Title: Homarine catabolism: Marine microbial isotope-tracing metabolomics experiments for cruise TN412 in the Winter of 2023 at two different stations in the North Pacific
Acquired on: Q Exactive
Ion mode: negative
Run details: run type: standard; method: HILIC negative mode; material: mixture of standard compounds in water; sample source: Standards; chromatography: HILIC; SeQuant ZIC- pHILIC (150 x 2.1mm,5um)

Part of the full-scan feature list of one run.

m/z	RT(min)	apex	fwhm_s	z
158.072	7.74	7.5e4	8	-
174.067	7.74	7.3e4	5	-
147.030	7.74	4.8e4	9	-
133.051	7.76	4.6e5	8	-
123.055	7.76	4.1e5	11	-
157.051	7.76	3.4e5	10	-
159.067	7.76	3.4e5	12	-
138.066	7.76	3.3e5	10	-
108.019	7.76	2.3e5	6	-
108.056	7.76	2.2e5	8	-
67.029	7.76	2.0e5	11	-
149.046	7.76	2.0e5	13	-
173.083	7.76	1.8e5	11	-
177.078	7.76	1.8e5	10	-
69.008	7.76	1.6e5	5	-
104.024	7.76	1.3e5	8	-
146.035	7.76	1.2e5	12	-
135.055	7.76	1.2e5	10	-
119.060	7.76	1.2e5	21	-
165.077	7.76	1.2e5	6	-
98.035	7.76	1.1e5	6	-
84.019	7.76	1.1e5	10	-
191.093	7.76	1.1e5	9	-
185.083	7.76	1.0e5	16	-
204.089	7.76	1.0e5	7	-
138.030	7.76	1.0e5	5	-
174.078	7.76	9.7e4	19	-
164.046	7.76	9.3e4	12	-
210.078	7.76	9.3e4	9	-
160.062	7.76	8.6e4	14	-
152.046	7.76	8.5e4	12	-
173.046	7.76	8.5e4	25	-
95.060	7.76	8.4e4	10	-
140.046	7.76	8.4e4	8	-
164.082	7.76	8.3e4	12	-
158.046	7.76	7.6e4	18	-
84.044	7.76	7.6e4	11	-
188.093	7.76	7.4e4	12	-
148.062	7.76	7.3e4	5	-
122.071	7.76	7.1e4	5	-
137.046	7.76	7.0e4	14	-
123.067	7.76	6.5e4	10	-
151.062	7.76	6.5e4	6	-
319.103	7.76	6.2e4	9	-
139.050	7.76	5.8e4	13	-
193.073	7.76	5.7e4	8	-
117.045	7.76	5.0e4	5	-
149.083	7.76	4.8e4	6	-
94.040	7.79	6.2e4	5	-
268.925	7.79	6.1e4	15	-
80.916	7.79	5.5e4	24	-
305.124	7.80	8.6e4	28	-
72.008	7.80	4.6e4	5	-
312.011	7.82	6.6e4	14	-
134.046	7.82	5.3e4	29	-
172.957	7.85	9.6e4	36	-
61.017	7.86	2.8e5	6	-
214.080	7.86	1.8e5	70	-
103.029	7.86	4.6e4	7	-
388.919	7.88	5.7e4	13	-
176.990	7.89	1.1e5	13	-
322.947	7.92	5.4e4	14	-
94.040	7.94	5.5e4	8	-
337.906	7.95	5.2e4	14	-
148.112	7.95	4.8e4	16	-
140.046	7.95	4.2e4	6	-
184.062	7.95	4.1e4	8	-
284.268	7.97	4.8e4	59	-
211.277	7.97	4.0e4	16	-
154.947	8.01	5.4e4	22	-
184.007	8.07	5.3e4	12	-
216.089	8.07	4.8e4	16	-
146.965	8.09	5.2e4	11	-
135.970	8.09	5.0e4	16	-
188.036	8.09	4.4e4	9	-
299.954	8.13	7.0e4	14	-
108.039	8.13	6.3e4	15	-
158.072	8.13	4.3e4	8	-
212.000	8.15	1.3e5	7	-
61.027	8.15	8.2e4	38	-
84.019	8.15	6.2e4	12	-
233.982	8.16	9.0e4	13	-
76.987	8.16	6.6e4	7	-
103.019	8.18	7.5e4	11	-
212.017	8.18	6.5e4	18	-
191.093	8.18	4.0e4	8	-
156.942	8.19	4.2e4	7	-
226.935	8.21	5.4e4	21	-
61.001	8.22	3.9e5	55	-
150.016	8.22	1.6e5	13	-
239.987	8.22	9.6e4	14	-
117.091	8.22	8.9e4	17	-
204.088	8.22	4.2e4	6	-
61.017	8.24	4.4e5	4	-
176.991	8.24	2.3e5	11	-
213.074	8.24	1.7e5	7	-
134.046	8.24	5.0e4	30	-
255.982	8.24	4.9e4	8	-
124.009	8.24	4.4e4	14	-
211.912	8.25	8.4e4	9	-
